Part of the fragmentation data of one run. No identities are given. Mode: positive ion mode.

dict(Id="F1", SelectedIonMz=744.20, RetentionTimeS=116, mz_values=[227.0043, 239.0685, 348.2820, 438.4092, 512.1173, 551.2466, 553.1880, 564.3083, 577.2380, 579.0572, 602.4512, 638.4874, 646.1677, 662.2652, 703.4374, 708.0583, 712.0662, 714.2548, 717.8229, 720.8427, 726.0986, 734.6793], intensity_values=[8, 14, 7, 8, 6, 7, 10, 9, 8, 11, 7, 9, 11, 10, 8, 18, 7, 8, 18, 8, 100, 8])

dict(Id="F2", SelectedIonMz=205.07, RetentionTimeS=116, mz_values=[115.0008, 122.9960, 125.0134, 126.9812, 132.8884, 139.1626, 145.0685, 147.1009, 148.0536, 149.0350, 159.0911, 160.0424, 161.0703, 163.1351, 163.9025, 168.9650, 173.0359, 177.1132, 186.8726, 188.1332, 190.2259, 196.1321], intensity_values=[5, 9, 8, 20, 12, 14, 7, 13, 5, 10, 35, 8, 11, 24, 10, 10, 7, 42, 100, 6, 5, 9])

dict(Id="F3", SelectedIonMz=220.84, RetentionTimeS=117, mz_values=[87.0401, 133.0446, 151.0412, 159.0108, 160.1173, 161.0369, 161.9443, 164.9767, 173.9500, 174.9895, 175.9321, 177.1280, 177.9789, 179.1049, 188.1930, 189.1122, 191.1479, 192.1524, 193.0995, 202.0171, 202.9615, 204.1085], intensity_values=[16, 6, 7, 5, 9, 12, 5, 6, 9, 21, 11, 15, 26, 20, 8, 8, 7, 14, 29, 100, 74, 9])

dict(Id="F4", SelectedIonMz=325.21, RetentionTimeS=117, mz_values=[266.1126, 268.1233, 269.1428, 279.2127, 280.9905, 288.9070, 307.0549, 308.2420], intensity_values=[3, 20, 100, 4, 4, 4, 27, 7])

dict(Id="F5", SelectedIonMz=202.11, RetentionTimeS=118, mz_values=[83.9778, 84.9075, 98.9365, 101.9515, 123.9871, 124.9254, 125.9990, 130.0704, 139.9068, 140.8959, 141.9325, 143.0401, 154.0633, 156.0103, 157.0289, 158.1264, 159.9103, 160.9801, 170.1303, 173.8886, 184.0189, 185.0446], intensity_values=[27, 6, 5, 13, 5, 6, 19, 12, 24, 5, 31, 8, 7, 15, 5, 7, 9, 6, 16, 10, 100, 13])

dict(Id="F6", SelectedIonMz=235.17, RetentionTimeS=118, mz_values=[100.9636, 105.1278, 112.8564, 123.0027, 144.1065, 152.9303, 154.9783, 161.0421, 171.1788, 175.2101, 179.0727, 189.1290, 190.0237, 191.1243, 193.1598, 193.9352, 199.1164, 203.0314, 206.9914, 211.7930, 217.0071, 218.0443], intensity_values=[5, 5, 6, 4, 4, 4, 8, 5, 4, 7, 100, 13, 15, 13, 7, 59, 12, 5, 15, 6, 89, 20])

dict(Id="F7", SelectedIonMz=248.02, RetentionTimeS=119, mz_values=[95.0212, 143.0506, 143.9640, 159.1722, 161.0426, 169.0743, 187.9809, 201.0174, 202.0842, 203.1186, 204.1115, 205.1366, 205.9513, 212.1974, 216.0492, 219.2316, 220.2673, 229.1295, 230.0976, 230.9178, 232.1428, 239.1985], intensity_values=[5, 5, 4, 5, 4, 3, 14, 6, 8, 4, 6, 8, 6, 7, 5, 13, 9, 25, 100, 21, 4, 7])

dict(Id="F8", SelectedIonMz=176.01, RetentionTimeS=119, mz_values=[59.9087, 87.9798, 89.0577, 93.9556, 112.0776, 116.0259, 118.9470, 129.9854, 132.9171, 133.9558, 134.8815, 140.0362, 144.0834, 148.0614, 152.8704, 157.2011, 157.9797, 159.1105, 166.8828], intensity_values=[3, 7, 3, 4, 4, 5, 4, 24, 10, 16, 7, 25, 8, 8, 6, 8, 100, 3, 12])

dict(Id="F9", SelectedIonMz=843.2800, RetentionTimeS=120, mz_values=[403.3293, 479.3489, 483.1573, 537.0918, 547.4357, 622.3218, 637.2002, 640.1425, 653.2415, 661.6543, 704.4222, 726.9316, 730.8336, 733.7272, 771.3192, 784.4831, 795.3311, 798.8082, 806.9735, 808.3365, 824.6424, 825.1528], intensity_values=[21, 26, 25, 32, 29, 41, 25, 21, 39, 27, 100, 26, 30, 33, 24, 49, 22, 68, 53, 30, 99, 96])

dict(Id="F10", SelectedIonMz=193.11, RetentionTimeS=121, mz_values=[86.9837, 94.9536, 97.0382, 105.0225, 108.8659, 117.0524, 118.9701, 125.0759, 133.1465, 136.0302, 137.0596, 143.1266, 145.9510, 146.9057, 148.9560, 150.9819, 151.8452, 157.9795, 165.0263, 174.9851, 175.8646, 184.0840], intensity_values=[5, 4, 4, 4, 3, 13, 6, 14, 11, 6, 9, 18, 41, 17, 12, 15, 17, 9, 33, 100, 23, 9])

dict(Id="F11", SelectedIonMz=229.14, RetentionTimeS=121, mz_values=[124.0975, 128.9205, 141.9566, 146.9747, 168.9580, 170.0232, 183.0579, 184.0199, 185.1256, 193.0223, 196.9639, 201.0188, 210.9569, 211.9185], intensity_values=[4, 17, 5, 24, 4, 5, 20, 3, 3, 12, 4, 7, 100, 9])

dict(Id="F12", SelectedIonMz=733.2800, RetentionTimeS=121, mz_values=[446.1293, 506.9802, 529.3353, 543.4426, 566.2625, 635.3835, 650.7039, 653.3521, 661.0096, 671.2329, 671.8951, 673.2542, 688.6415, 689.1835, 692.7062, 697.1958, 698.1312, 702.9029, 711.1777, 714.8301, 716.0842, 719.0624], intensity_values=[27, 24, 27, 30, 37, 25, 54, 35, 27, 42, 25, 27, 38, 38, 33, 61, 38, 33, 25, 100, 39, 26])

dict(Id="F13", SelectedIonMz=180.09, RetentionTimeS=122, mz_values=[89.8909, 110.0505, 119.9102, 121.0813, 122.9823, 124.0556, 133.9373, 136.0193, 137.0853, 137.9375, 138.9101, 149.8289, 152.0084, 153.1008, 157.0975, 162.0022, 162.9576, 165.1961, 170.9715, 171.8534], intensity_values=[4, 6, 11, 6, 6, 20, 14, 15, 37, 27, 13, 4, 39, 5, 3, 100, 29, 3, 17, 7])

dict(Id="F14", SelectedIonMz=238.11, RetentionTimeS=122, mz_values=[128.0855, 136.1292, 138.1162, 152.0340, 154.1269, 176.1272, 177.0228, 178.1320, 179.1844, 180.0679, 192.0232, 192.9697, 194.1071, 196.2047, 197.0749, 201.9295, 206.0034, 210.1910, 215.0621, 220.0567, 221.0211, 229.0798], intensity_values=[3, 5, 6, 13, 6, 7, 4, 13, 8, 5, 19, 7, 21, 9, 4, 11, 8, 9, 4, 100, 19, 6])

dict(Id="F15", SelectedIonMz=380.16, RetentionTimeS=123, mz_values=[190.0435, 215.9832, 317.1663, 320.2220, 334.0988, 335.0356, 336.2669, 344.0020, 346.2087, 348.0470, 352.2124, 362.0815, 363.1019, 370.7239, 371.3096], intensity_values=[8, 21, 3, 9, 16, 7, 12, 31, 3, 4, 6, 100, 22, 3, 6])

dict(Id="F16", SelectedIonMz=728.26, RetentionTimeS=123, mz_values=[261.0944, 364.3676, 521.8011, 538.5399, 550.3778, 560.0574, 581.9407, 619.1471, 630.0847, 640.2490, 648.0123, 655.8270, 663.7993, 679.8184, 683.3316, 684.4191, 687.8036, 705.7482, 709.3724, 710.1785, 711.0731, 719.1367], intensity_values=[9, 13, 10, 17, 30, 13, 25, 15, 17, 17, 21, 24, 16, 11, 17, 11, 10, 12, 12, 100, 27, 28])

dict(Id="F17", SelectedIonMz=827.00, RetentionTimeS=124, mz_values=[278.0182, 374.3151, 518.9764, 585.7159, 651.3065, 662.1548, 670.9924, 725.2292, 728.1262, 734.7400, 746.9705, 766.2235, 772.9769, 782.6401, 783.5009, 791.0832, 796.3071, 807.9418, 808.7936, 809.3383, 810.1948, 815.0215], intensity_values=[23, 16, 15, 24, 33, 19, 14, 46, 24, 16, 19, 19, 34, 23, 19, 17, 13, 78, 100, 26, 30, 31])

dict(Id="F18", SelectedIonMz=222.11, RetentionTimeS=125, mz_values=[87.8865, 116.0555, 129.9057, 144.0684, 147.9512, 158.0475, 162.0082, 165.9162, 176.1264, 177.0217, 178.1016, 179.0793, 180.0961, 180.7991, 186.1820, 192.0663, 193.1914, 194.0578, 204.0152, 204.9664, 207.0757, 213.0074], intensity_values=[9, 6, 19, 4, 36, 4, 19, 4, 14, 4, 46, 6, 7, 5, 4, 5, 4, 12, 100, 16, 20, 4])

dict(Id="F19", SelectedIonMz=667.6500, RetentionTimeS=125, mz_values=[255.1544, 398.2705, 420.3051, 445.0766, 446.0523, 476.8729, 492.2936, 569.0714, 586.7781, 605.4417, 606.2334, 607.4761, 622.1339, 623.1018, 624.1776, 631.9721, 633.7203, 637.2646, 640.6099, 648.6256, 649.1614, 650.2827], intensity_values=[12, 11, 9, 9, 10, 10, 17, 13, 17, 10, 10, 9, 12, 11, 10, 15, 9, 11, 9, 10, 100, 41])

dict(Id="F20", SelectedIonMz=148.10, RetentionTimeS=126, mz_values=[72.9901, 85.1109, 87.9506, 102.0259, 102.9160, 103.9914, 105.0390, 106.0965, 109.8704, 115.9551, 121.0477, 129.8626, 131.0390, 139.1102], intensity_values=[5, 3, 6, 7, 6, 17, 3, 5, 4, 4, 11, 100, 16, 12])

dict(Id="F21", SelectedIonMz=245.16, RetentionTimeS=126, mz_values=[88.0065, 141.0326, 145.0678, 157.0098, 158.1248, 173.1623, 175.0899, 183.0085, 185.0222, 186.0423, 187.1919, 199.1609, 200.1183, 201.1754, 203.0400, 209.0679, 213.1755, 214.9925, 217.1343, 227.1166, 228.1880, 236.1880], intensity_values=[7, 6, 5, 17, 36, 9, 6, 8, 15, 12, 7, 14, 22, 13, 19, 15, 10, 5, 13, 100, 41, 6])

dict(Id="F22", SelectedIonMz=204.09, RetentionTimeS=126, mz_values=[98.9643, 125.9125, 126.9923, 137.9515, 144.0922, 148.1468, 156.0985, 158.0255, 160.9185, 162.1363, 162.9428, 167.9790, 172.0698, 176.0977, 185.9822, 186.8119, 194.8057], intensity_values=[3, 39, 4, 8, 13, 6, 3, 13, 8, 13, 7, 25, 4, 13, 100, 10, 17])

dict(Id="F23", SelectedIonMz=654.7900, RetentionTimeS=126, mz_values=[303.1759, 378.1190, 437.0471, 485.2087, 541.4295, 549.0442, 568.6686, 574.3135, 590.1151, 592.7477, 600.0703, 610.1768, 610.9254, 614.7400, 618.1605, 619.2006, 625.1763, 627.5987, 633.3449, 636.1354, 637.0941, 646.2660], intensity_values=[8, 7, 7, 7, 13, 7, 8, 9, 10, 9, 7, 17, 15, 8, 8, 22, 8, 7, 14, 100, 78, 7])

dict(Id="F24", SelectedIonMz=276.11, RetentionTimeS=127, mz_values=[188.1286, 189.0246, 190.1174, 202.0746, 203.9527, 212.0644, 214.1711, 215.0456, 216.1399, 216.8976, 230.1938, 231.0838, 232.1169, 233.9872, 234.9418, 244.8523, 248.1716, 257.2291, 258.0836, 259.0066, 261.0298, 267.1460], intensity_values=[8, 7, 4, 4, 6, 6, 9, 7, 6, 5, 10, 7, 6, 5, 4, 5, 9, 5, 100, 16, 8, 8])

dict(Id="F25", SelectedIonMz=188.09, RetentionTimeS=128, mz_values=[84.0297, 86.0010, 88.0790, 109.9701, 111.0067, 114.0641, 116.9931, 125.9166, 128.0412, 129.0008, 142.0060, 144.1229, 144.9335, 145.9691, 146.8548, 152.0754, 153.1635, 155.8857, 157.9793, 159.8965, 170.0391, 171.0315], intensity_values=[9, 3, 4, 7, 8, 6, 3, 18, 17, 9, 24, 4, 9, 9, 10, 7, 5, 7, 8, 9, 100, 19])

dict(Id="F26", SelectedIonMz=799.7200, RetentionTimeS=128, mz_values=[317.8285, 486.2486, 498.2064, 529.4536, 535.3426, 591.1514, 610.4327, 625.8284, 634.9030, 655.9327, 682.9796, 686.6859, 688.6684, 701.3119, 734.7342, 737.2884, 739.3387, 759.6671, 769.3852, 781.1743, 782.2751, 788.9095], intensity_values=[12, 16, 19, 11, 20, 12, 16, 14, 13, 25, 19, 24, 11, 19, 11, 16, 14, 39, 30, 100, 40, 18])

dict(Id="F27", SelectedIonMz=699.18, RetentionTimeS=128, mz_values=[442.4259, 495.2254, 507.8934, 567.2197, 569.2284, 586.0273, 595.2194, 601.1481, 617.7221, 619.1520, 623.4116, 633.2256, 638.1912, 644.8642, 653.4099, 655.2350, 669.1609, 671.9987, 680.7809, 681.3010, 682.1368, 683.0739], intensity_values=[14, 13, 17, 15, 11, 11, 10, 30, 11, 15, 12, 13, 24, 10, 11, 20, 24, 13, 26, 100, 38, 10])

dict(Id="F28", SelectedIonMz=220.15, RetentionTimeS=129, mz_values=[86.9115, 112.9713, 143.0291, 144.0736, 158.0932, 160.1859, 161.1116, 162.0807, 174.1111, 175.1668, 176.0123, 177.1068, 178.1050, 178.9033, 184.0283, 188.0760, 188.9511, 192.0620, 202.0287, 203.1555, 210.9950], intensity_values=[39, 5, 4, 4, 5, 7, 4, 4, 11, 6, 9, 9, 7, 8, 7, 3, 11, 12, 100, 21, 16])

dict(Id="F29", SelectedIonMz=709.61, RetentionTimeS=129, mz_values=[389.3940, 461.9258, 463.2154, 490.6915, 576.7842, 607.6787, 617.0473, 630.1991, 636.5646, 647.1700, 649.3372, 650.3436, 651.5186, 660.8148, 665.2097, 666.3005, 673.2869, 674.2142, 679.1453, 687.8304, 690.9136, 692.0988], intensity_values=[10, 8, 13, 8, 9, 12, 8, 12, 14, 10, 9, 19, 14, 8, 20, 18, 11, 22, 12, 16, 100, 50])

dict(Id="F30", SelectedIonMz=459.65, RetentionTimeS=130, mz_values=[327.2308, 335.8223, 337.0925, 362.0481, 373.2758, 378.9432, 397.1661, 398.0293, 413.1438, 414.0748, 415.2008, 416.1424, 419.1514, 423.0372, 424.0090, 427.3793, 431.0847, 441.0406, 442.1005, 442.9331, 450.1896, 450.8644], intensity_values=[4, 4, 4, 6, 4, 9, 5, 7, 9, 12, 25, 18, 5, 20, 17, 5, 6, 100, 75, 5, 11, 7])

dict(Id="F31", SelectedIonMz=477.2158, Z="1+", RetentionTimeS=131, mz_values=[231.1418, 295.0583, 312.9906, 321.2139, 339.0330, 393.2125, 414.1587, 431.1555, 432.1368, 433.2277, 441.1021, 442.0562, 458.1318, 459.1652, 460.1339, 467.4597, 468.0715], intensity_values=[5, 4, 6, 3, 8, 9, 3, 4, 6, 10, 4, 4, 13, 100, 9, 5, 5])

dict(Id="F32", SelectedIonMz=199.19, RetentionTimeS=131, mz_values=[83.0289, 83.9953, 86.0342, 97.1270, 98.0681, 111.0151, 115.0586, 120.9176, 125.0132, 129.1415, 138.9818, 140.0588, 141.1194, 153.0767, 155.0716, 157.8834, 163.0937, 171.0593, 181.0412, 181.8895, 182.9723, 190.2385], intensity_values=[6, 8, 5, 7, 6, 7, 6, 8, 5, 7, 24, 7, 5, 12, 5, 41, 24, 8, 100, 15, 5, 15])

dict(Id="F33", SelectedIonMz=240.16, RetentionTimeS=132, mz_values=[125.9654, 153.9980, 166.1544, 169.0663, 176.1669, 178.0024, 180.0358, 181.0154, 194.1214, 195.0108, 196.0810, 196.9850, 198.0718, 204.0521, 208.1443, 209.9841, 212.1674, 222.0400, 223.0837], intensity_values=[7, 3, 4, 3, 4, 3, 17, 6, 14, 4, 8, 3, 4, 5, 6, 3, 7, 100, 24])

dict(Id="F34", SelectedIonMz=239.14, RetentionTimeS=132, mz_values=[83.9429, 152.9979, 162.0829, 167.0874, 178.9866, 179.9224, 192.9998, 194.1807, 195.0658, 196.1620, 197.1119, 203.1102, 203.9868, 206.9624, 209.0368, 211.0396, 221.0369, 222.0858], intensity_values=[35, 4, 3, 4, 8, 7, 23, 8, 12, 3, 4, 7, 3, 4, 7, 10, 100, 23])

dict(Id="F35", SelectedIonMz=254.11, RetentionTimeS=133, mz_values=[142.0588, 162.1584, 165.0022, 168.0443, 176.1649, 180.0689, 190.1293, 192.0714, 194.0506, 195.0945, 196.0515, 208.0414, 209.1325, 210.0570, 211.1389, 212.0903, 218.1267, 224.1289, 226.0952, 235.1411, 236.0467, 236.9671], intensity_values=[4, 5, 6, 7, 5, 18, 7, 6, 41, 8, 5, 26, 9, 11, 5, 6, 10, 5, 13, 13, 100, 23])

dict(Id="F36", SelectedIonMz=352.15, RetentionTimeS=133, mz_values=[174.0356, 215.9700, 228.0779, 264.0899, 288.1763, 289.1593, 290.1545, 291.0909, 292.1473, 293.0900, 306.1320, 307.1132, 308.1884, 309.1561, 316.1135, 317.1776, 322.0623, 324.0619, 333.1013, 334.1066, 335.1267, 343.3631], intensity_values=[7, 41, 6, 4, 6, 4, 16, 6, 11, 6, 15, 8, 15, 5, 14, 6, 5, 7, 17, 100, 34, 10])

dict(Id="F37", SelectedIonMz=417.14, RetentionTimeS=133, mz_values=[327.2298, 328.1357, 354.2320, 355.1045, 356.2333, 357.2501, 358.2452, 363.0489, 364.1116, 371.1740, 372.2857, 373.2080, 381.1050, 382.0620, 385.2378, 386.2563, 387.1176, 389.0771, 398.0977, 399.1509, 400.1529, 408.2694], intensity_values=[7, 3, 4, 8, 7, 6, 4, 3, 3, 9, 10, 19, 12, 4, 3, 4, 4, 5, 17, 100, 33, 6])

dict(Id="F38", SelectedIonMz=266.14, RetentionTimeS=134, mz_values=[134.0248, 175.9946, 180.0869, 192.1763, 194.1066, 202.0694, 204.0598, 204.9761, 206.0143, 207.0854, 208.1561, 220.0470, 220.9620, 222.0084, 223.1877, 230.1253, 231.0521, 236.0683, 238.2236, 248.0763, 249.0726, 257.1084], intensity_values=[4, 3, 6, 4, 4, 5, 8, 6, 18, 6, 5, 21, 5, 20, 3, 14, 4, 7, 5, 100, 14, 6])

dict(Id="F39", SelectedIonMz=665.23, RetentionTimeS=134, mz_values=[400.0833, 519.4675, 522.1625, 526.6589, 535.2819, 577.0436, 603.2214, 604.2942, 605.2915, 620.4074, 621.2758, 629.0922, 630.1764, 633.2755, 634.2124, 634.9991, 643.2592, 646.2573, 647.1587, 648.2676, 653.2746, 656.2186], intensity_values=[6, 6, 16, 6, 7, 8, 6, 6, 9, 6, 30, 18, 7, 5, 6, 8, 6, 22, 100, 34, 9, 9])

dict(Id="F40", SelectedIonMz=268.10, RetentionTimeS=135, mz_values=[136.0238, 164.0269, 166.0128, 180.1079, 181.9845, 194.0314, 196.0722, 204.1701, 206.1268, 208.1762, 209.2039, 220.9916, 222.0675, 223.0387, 224.0637, 231.9664, 240.1470, 249.1325, 250.0674, 251.0922, 258.8470, 268.1035], intensity_values=[100, 4, 3, 4, 3, 4, 4, 4, 7, 13, 4, 4, 18, 5, 12, 11, 4, 8, 87, 15, 7, 22])

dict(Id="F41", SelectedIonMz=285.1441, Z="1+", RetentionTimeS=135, mz_values=[197.1182, 209.0939, 211.0899, 221.1021, 223.1066, 224.0616, 225.0185, 226.0584, 238.0409, 239.1234, 240.0600, 241.0340, 243.0680, 248.1181, 249.0705, 250.0344, 253.1724, 266.1241, 267.0373, 268.0478, 270.0412, 276.2544], intensity_values=[4, 10, 4, 5, 6, 8, 18, 11, 4, 19, 7, 11, 4, 4, 22, 4, 4, 24, 100, 16, 6, 4])

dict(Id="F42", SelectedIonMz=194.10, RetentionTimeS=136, mz_values=[110.1436, 133.8809, 135.0520, 135.9785, 137.0550, 137.9099, 148.0083, 149.0833, 149.9989, 151.1575, 152.0118, 152.9801, 157.9495, 162.0827, 162.9992, 164.0009, 166.0097, 170.8657, 176.0248, 176.9430, 179.0222, 185.0326], intensity_values=[4, 3, 7, 5, 4, 77, 26, 6, 17, 7, 15, 15, 3, 10, 27, 7, 15, 10, 100, 34, 38, 13])

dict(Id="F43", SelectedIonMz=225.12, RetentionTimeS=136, mz_values=[128.0254, 137.9471, 163.0060, 165.0217, 166.0335, 167.1482, 178.0750, 178.9794, 180.1457, 181.0036, 182.0944, 183.0471, 189.1630, 189.9482, 195.0160, 195.9649, 197.0038, 206.0707, 207.1176, 208.1620, 216.1351], intensity_values=[55, 5, 4, 14, 7, 3, 4, 20, 9, 14, 4, 3, 7, 4, 10, 3, 9, 17, 100, 15, 6])

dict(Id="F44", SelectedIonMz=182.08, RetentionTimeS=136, mz_values=[95.9660, 121.9663, 123.0780, 135.9417, 137.0464, 138.1007, 140.0166, 154.0546, 158.8783, 164.0289, 165.0123], intensity_values=[7, 4, 5, 33, 5, 5, 9, 10, 3, 77, 100])

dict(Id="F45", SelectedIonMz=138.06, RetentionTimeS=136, mz_values=[69.0225, 71.8999, 81.9457, 82.9335, 95.9208, 97.0433, 107.9604, 110.0025, 110.9897, 119.9042, 121.0680, 124.0358], intensity_values=[16, 3, 8, 4, 47, 20, 4, 40, 24, 100, 38, 3])

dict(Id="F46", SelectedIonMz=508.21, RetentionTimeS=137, mz_values=[188.0158, 294.2285, 428.1242, 436.2505, 446.0432, 447.1200, 448.1290, 449.1034, 454.1809, 462.0865, 463.2279, 464.1547, 465.2875, 472.2087, 473.0310, 478.2372, 490.1516, 491.0991, 498.5545, 499.1592, 499.7071], intensity_values=[4, 10, 6, 4, 9, 5, 5, 6, 5, 10, 6, 16, 8, 10, 7, 6, 100, 41, 4, 4, 3])

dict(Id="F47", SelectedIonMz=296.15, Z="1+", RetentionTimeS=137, mz_values=[177.9832, 205.9904, 207.1377, 211.0148, 222.1482, 224.1146, 232.0687, 234.0584, 235.1446, 236.0258, 237.1083, 250.0338, 251.1415, 252.0630, 253.9706, 260.1783, 264.1754, 266.0455, 268.1618, 277.0190, 278.0975, 279.0064], intensity_values=[4, 4, 4, 3, 4, 4, 5, 9, 4, 16, 5, 17, 10, 18, 4, 11, 3, 6, 6, 12, 100, 23])

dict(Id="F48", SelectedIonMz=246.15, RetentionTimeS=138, mz_values=[93.0789, 129.0158, 135.0177, 138.8949, 140.0444, 154.0421, 162.9688, 180.9971, 183.0546, 185.0832, 185.9949, 198.1548, 200.0567, 201.1452, 202.0388, 210.1254, 210.9592, 214.0822, 223.2497, 228.0640, 229.0383, 237.1025], intensity_values=[8, 9, 55, 10, 21, 34, 13, 41, 16, 35, 15, 48, 36, 8, 8, 12, 8, 15, 7, 100, 60, 11])

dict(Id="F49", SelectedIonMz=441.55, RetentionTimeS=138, mz_values=[310.1325, 338.1330, 351.1996, 361.2060, 377.9732, 379.1776, 380.1359, 381.0555, 382.1482, 395.1040, 396.2541, 397.1875, 398.1140, 405.1038, 406.1111, 411.2666, 423.1495, 424.1447, 425.1391, 432.0354], intensity_values=[4, 3, 3, 5, 5, 12, 6, 5, 7, 10, 8, 29, 14, 13, 11, 4, 100, 65, 10, 3])

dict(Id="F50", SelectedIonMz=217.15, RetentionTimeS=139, mz_values=[75.9122, 101.9467, 126.9479, 154.9734, 156.0609, 156.9725, 158.1073, 171.0562, 172.0853, 173.0629, 174.1291, 175.1499, 181.1466, 185.1263, 187.1972, 189.0576, 194.7887, 198.2233, 199.0268, 199.9852, 201.1786, 208.1328], intensity_values=[7, 5, 6, 11, 7, 9, 8, 24, 32, 19, 8, 7, 6, 9, 6, 10, 9, 10, 100, 33, 6, 15])

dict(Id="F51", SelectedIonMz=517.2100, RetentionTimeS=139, mz_values=[353.0962, 361.2189, 367.1339, 369.0869, 379.2632, 397.0737, 415.1050, 433.1683, 451.3311, 455.3187, 471.1903, 473.1264, 474.1805, 481.0799, 498.5567, 499.1112, 500.0998, 508.6921], intensity_values=[5, 3, 6, 5, 3, 3, 5, 10, 8, 6, 5, 13, 4, 9, 6, 100, 16, 3])

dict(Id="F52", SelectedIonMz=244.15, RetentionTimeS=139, mz_values=[83.9063, 97.9879, 124.0335, 141.9952, 144.1350, 166.0097, 168.0183, 170.0926, 180.1216, 182.1083, 184.1015, 196.9228, 198.1783, 199.0338, 200.1295, 201.9994, 207.9915, 209.1310, 212.0797, 216.2033, 226.0559, 227.1399], intensity_values=[7, 6, 3, 4, 4, 6, 4, 3, 4, 5, 21, 6, 16, 4, 6, 6, 25, 6, 5, 4, 100, 10])

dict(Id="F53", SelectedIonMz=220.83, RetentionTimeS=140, mz_values=[136.9860, 159.1308, 160.0941, 162.0523, 174.1581, 174.9758, 176.0528, 177.0452, 178.0179, 179.0770, 184.0578, 188.0039, 190.1356, 191.0579, 192.0013, 193.0822, 198.0657, 202.0502, 203.0324, 204.0436, 211.0429, 212.0053], intensity_values=[6, 9, 8, 17, 15, 29, 19, 28, 11, 7, 10, 7, 10, 12, 17, 14, 7, 100, 76, 21, 14, 13])

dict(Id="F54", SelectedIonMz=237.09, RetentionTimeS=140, mz_values=[145.9722, 165.0654, 175.1053, 176.1162, 177.0522, 179.0836, 191.0081, 191.9896, 193.0864, 200.8643, 207.0577, 209.1048, 218.1068, 219.0082, 220.0295, 228.0968], intensity_values=[90, 8, 5, 4, 7, 4, 21, 3, 17, 4, 4, 6, 4, 100, 17, 5])

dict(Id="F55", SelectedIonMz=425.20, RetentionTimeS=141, mz_values=[124.1331, 229.1367, 302.1451, 303.0523, 319.1834, 320.1976, 361.0439, 363.0882, 366.1668, 371.1902, 379.1026, 380.1576, 381.2245, 382.1883, 389.1217, 390.1770, 395.1141, 407.0662, 408.1482, 415.7363], intensity_values=[7, 55, 4, 3, 31, 15, 4, 7, 5, 3, 11, 6, 13, 5, 13, 6, 6, 100, 34, 5])

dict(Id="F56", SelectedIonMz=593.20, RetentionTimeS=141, mz_values=[375.1990, 494.2782, 495.2790, 505.0744, 512.4721, 520.5529, 530.2097, 531.1291, 533.1923, 547.2298, 548.1481, 549.2632, 550.1631, 557.1907, 558.1734, 565.1248, 574.0956, 574.6594, 575.1917, 576.2375, 583.4527, 584.5736], intensity_values=[4, 4, 5, 5, 6, 3, 3, 9, 4, 4, 9, 26, 10, 19, 11, 8, 7, 15, 100, 36, 8, 12])

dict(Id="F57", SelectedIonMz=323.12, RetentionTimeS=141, mz_values=[191.1240, 235.1519, 259.2457, 261.0773, 262.2500, 263.1598, 264.1670, 277.1217, 278.0818, 279.1188, 280.0454, 287.0312, 288.0454, 291.1104, 293.0942, 295.1637, 304.0863, 305.0934, 306.0984, 314.0020], intensity_values=[6, 3, 6, 7, 5, 7, 5, 17, 6, 20, 3, 9, 4, 5, 9, 6, 4, 100, 31, 7])

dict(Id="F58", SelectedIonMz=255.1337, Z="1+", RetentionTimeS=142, mz_values=[166.0366, 169.0707, 178.0995, 180.0615, 182.0012, 193.0480, 194.1255, 195.0052, 196.1149, 208.0985, 209.0718, 210.1048, 211.0007, 212.1177, 219.0516, 223.0006, 224.9265, 227.0455, 236.1060, 237.1012, 238.0104, 246.2789], intensity_values=[10, 4, 3, 4, 4, 8, 19, 25, 9, 7, 16, 7, 13, 4, 11, 4, 7, 6, 24, 100, 16, 4])

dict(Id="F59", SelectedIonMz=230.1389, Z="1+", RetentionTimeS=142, mz_values=[142.0178, 144.0340, 155.9907, 166.0525, 168.0299, 170.0363, 184.1087, 184.8603, 186.1250, 188.1294, 194.0004, 198.1208, 202.0652, 212.0367, 213.0790, 221.2822], intensity_values=[5, 3, 3, 4, 4, 100, 13, 4, 11, 4, 14, 4, 5, 92, 14, 4])

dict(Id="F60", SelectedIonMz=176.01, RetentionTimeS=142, mz_values=[70.0255, 88.9281, 89.9170, 100.1370, 107.8924, 115.9836, 129.9768, 131.1427, 131.9154, 133.0112, 133.9161, 135.0956, 140.1385, 143.9454, 146.0262, 146.9546, 148.1528, 149.1933, 157.0493, 157.9224, 158.9427, 161.0955], intensity_values=[6, 6, 5, 5, 7, 10, 40, 5, 7, 8, 15, 5, 19, 11, 9, 12, 37, 7, 11, 100, 32, 5])

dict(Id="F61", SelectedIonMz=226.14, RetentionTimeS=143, mz_values=[105.0662, 123.9492, 140.0613, 148.0012, 150.0047, 164.0724, 166.0003, 168.1211, 179.0369, 180.0233, 181.0669, 181.9891, 184.0286, 190.0702, 191.0025, 193.9790, 195.9213, 198.0074, 208.1251, 209.0841], intensity_values=[4, 3, 3, 5, 20, 6, 16, 5, 6, 19, 4, 7, 3, 7, 4, 4, 3, 5, 100, 11])

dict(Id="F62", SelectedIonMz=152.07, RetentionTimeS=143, mz_values=[82.9447, 95.9333, 108.9678, 109.9578, 110.8779, 123.9939, 133.9100, 134.9333], intensity_values=[54, 4, 3, 100, 15, 19, 26, 5])

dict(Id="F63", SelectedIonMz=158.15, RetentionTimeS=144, mz_values=[56.9183, 97.9131, 101.9454, 111.9780, 116.0069, 116.9199, 126.0795, 129.9606, 140.0247, 140.8977], intensity_values=[4, 9, 100, 5, 14, 51, 7, 8, 75, 5])

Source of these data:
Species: Spheciospongia vesparium
Instrument: 7T LTQ FT Ultra, Thermo Fisher Scientific
Study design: Dissolved organic matter in reef seawater was profiled to test how sponge metabolism changes its composition. Seawater entering (inhalant) and exiting (exhalent) two Caribbean sponge species was compared with off reef seawater.
Setting: near-shore hard bottom reef
Treatment: inhalant reef water
Method: reverse phase LC, positive ESI, FT-ICR
Material: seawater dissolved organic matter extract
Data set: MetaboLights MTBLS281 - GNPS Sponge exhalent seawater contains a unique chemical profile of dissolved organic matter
